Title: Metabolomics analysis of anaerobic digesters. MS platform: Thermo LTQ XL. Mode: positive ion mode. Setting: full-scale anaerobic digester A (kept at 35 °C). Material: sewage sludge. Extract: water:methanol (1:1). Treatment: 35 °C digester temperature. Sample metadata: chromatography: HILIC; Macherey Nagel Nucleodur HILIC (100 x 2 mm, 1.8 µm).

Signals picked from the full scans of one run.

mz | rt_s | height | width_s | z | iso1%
289.113 | 339 | 9.2e3 | 40 | - | -
60.044 | 340 | 3.4e5 | 11 | - | -
59.060 | 340 | 2.5e5 | 12 | - | -
100.112 | 340 | 8.2e3 | 45 | - | -
380.192 | 341 | 8.9e3 | 8 | - | -
370.295 | 342 | 2.1e4 | 84 | - | -
113.071 | 342 | 1.2e4 | 16 | - | -
114.091 | 343 | 2.1e4 | 18 | - | -
199.180 | 343 | 1.5e4 | 54 | - | -
414.321 | 343 | 1.5e4 | 15 | 1 | 26
199.001 | 343 | 1.5e4 | 52 | - | -
251.077 | 344 | 1.5e4 | 51 | - | -
111.066 | 344 | 1.2e4 | 10 | - | -
326.067 | 344 | 9.0e3 | 15 | - | -
166.097 | 344 | 8.5e3 | 56 | - | -
105.042 | 345 | 1.3e4 | 24 | - | -
123.092 | 345 | 1.3e4 | 5 | - | -
251.069 | 346 | 1.1e4 | 6 | - | -
269.080 | 347 | 3.6e4 | 46 | - | -
286.106 | 347 | 2.6e4 | 31 | - | -
165.113 | 347 | 2.4e4 | 12 | - | -
269.106 | 347 | 1.0e4 | 41 | - | -
99.055 | 348 | 8.2e3 | 50 | - | -
60.044 | 349 | 3.1e5 | 9 | - | -
59.060 | 349 | 2.9e5 | 6 | - | -
458.347 | 349 | 9.7e3 | 84 | - | -
105.042 | 350 | 1.2e4 | 25 | - | -
114.091 | 351 | 2.0e4 | 14 | - | -
325.073 | 352 | 1.2e4 | 27 | - | -
205.118 | 352 | 1.0e4 | 25 | - | -
168.068 | 353 | 1.4e4 | 19 | - | -
104.992 | 353 | 1.3e4 | 5 | - | -
325.072 | 354 | 1.1e4 | 24 | - | -
368.028 | 355 | 4.9e4 | 68 | 1 | 18
286.121 | 355 | 2.9e4 | 37 | - | -
409.183 | 355 | 1.4e4 | 24 | - | -
286.128 | 355 | 1.3e4 | 12 | - | -
89.079 | 355 | 1.1e4 | 20 | - | -
406.203 | 355 | 9.2e3 | 9 | - | -
388.254 | 356 | 1.0e5 | 48 | 1 | 17
268.097 | 356 | 2.0e4 | 15 | - | -
70.048 | 357 | 9.3e3 | 8 | - | -
60.044 | 358 | 3.3e5 | 11 | - | -
326.067 | 358 | 1.3e4 | 17 | - | -
288.117 | 358 | 1.7e4 | 12 | - | -
145.097 | 359 | 1.6e4 | 20 | - | -
123.091 | 360 | 2.2e4 | 7 | - | -
286.123 | 360 | 1.6e4 | 11 | - | -
59.060 | 361 | 2.4e5 | 6 | - | -
289.113 | 362 | 1.4e4 | 25 | - | -
112.050 | 363 | 2.1e5 | 5 | - | -
83.060 | 363 | 3.5e4 | 42 | - | -
140.001 | 363 | 1.4e4 | 18 | - | -
455.349 | 363 | 9.7e3 | 14 | - | -
286.107 | 364 | 3.4e4 | 23 | - | -
389.062 | 364 | 8.3e3 | 27 | - | -
287.117 | 365 | 2.3e5 | 61 | - | -
171.149 | 365 | 6.9e4 | 80 | 1 | 13
96.921 | 365 | 1.5e4 | 6 | - | -
286.099 | 365 | 1.3e4 | 21 | - | -
124.087 | 365 | 1.1e4 | 10 | - | -
277.960 | 365 | 1.0e4 | 39 | - | -
73.039 | 365 | 8.2e3 | 5 | - | -
104.992 | 366 | 1.5e4 | 15 | - | -
326.067 | 366 | 1.2e4 | 9 | - | -
386.238 | 367 | 4.6e4 | 46 | 1 | 19
81.987 | 367 | 4.2e4 | 34 | - | -
553.208 | 367 | 2.3e4 | 17 | - | -
60.044 | 368 | 2.9e5 | 7 | - | -
127.086 | 368 | 1.0e4 | 30 | - | -
165.109 | 368 | 2.9e4 | 21 | - | -
571.220 | 368 | 1.6e4 | 23 | - | -
268.097 | 369 | 2.7e4 | 21 | - | -
288.117 | 369 | 1.9e4 | 14 | - | -
105.042 | 369 | 1.7e4 | 28 | - | -
114.091 | 369 | 1.6e4 | 9 | - | -
65.019 | 369 | 1.1e4 | 24 | - | -
166.072 | 369 | 1.0e4 | 27 | - | -
206.025 | 369 | 1.0e4 | 15 | - | -
328.321 | 369 | 9.0e3 | 13 | - | -
144.982 | 370 | 1.6e5 | 47 | - | -
288.110 | 370 | 1.4e5 | 52 | - | -
286.108 | 370 | 3.0e4 | 7 | - | -
112.895 | 370 | 1.0e4 | 33 | - | -
103.955 | 370 | 8.5e3 | 19 | - | -
260.933 | 371 | 2.5e4 | 47 | - | -
286.122 | 371 | 2.0e4 | 43 | - | -
223.038 | 371 | 8.8e3 | 9 | - | -
441.343 | 372 | 1.1e4 | 5 | - | -
113.046 | 372 | 8.9e3 | 10 | - | -
554.208 | 372 | 8.2e3 | 9 | - | -
60.044 | 373 | 3.0e5 | 10 | - | -
146.980 | 373 | 5.6e4 | 54 | - | -
515.242 | 373 | 5.2e4 | 7 | 1 | 25
165.109 | 373 | 4.6e4 | 9 | - | -
325.072 | 373 | 1.5e4 | 8 | - | -
404.248 | 374 | 3.1e4 | 46 | 1 | 26
181.028 | 374 | 1.9e4 | 29 | - | -
333.263 | 374 | 1.8e4 | 13 | - | -
350.290 | 374 | 1.5e4 | 13 | - | -
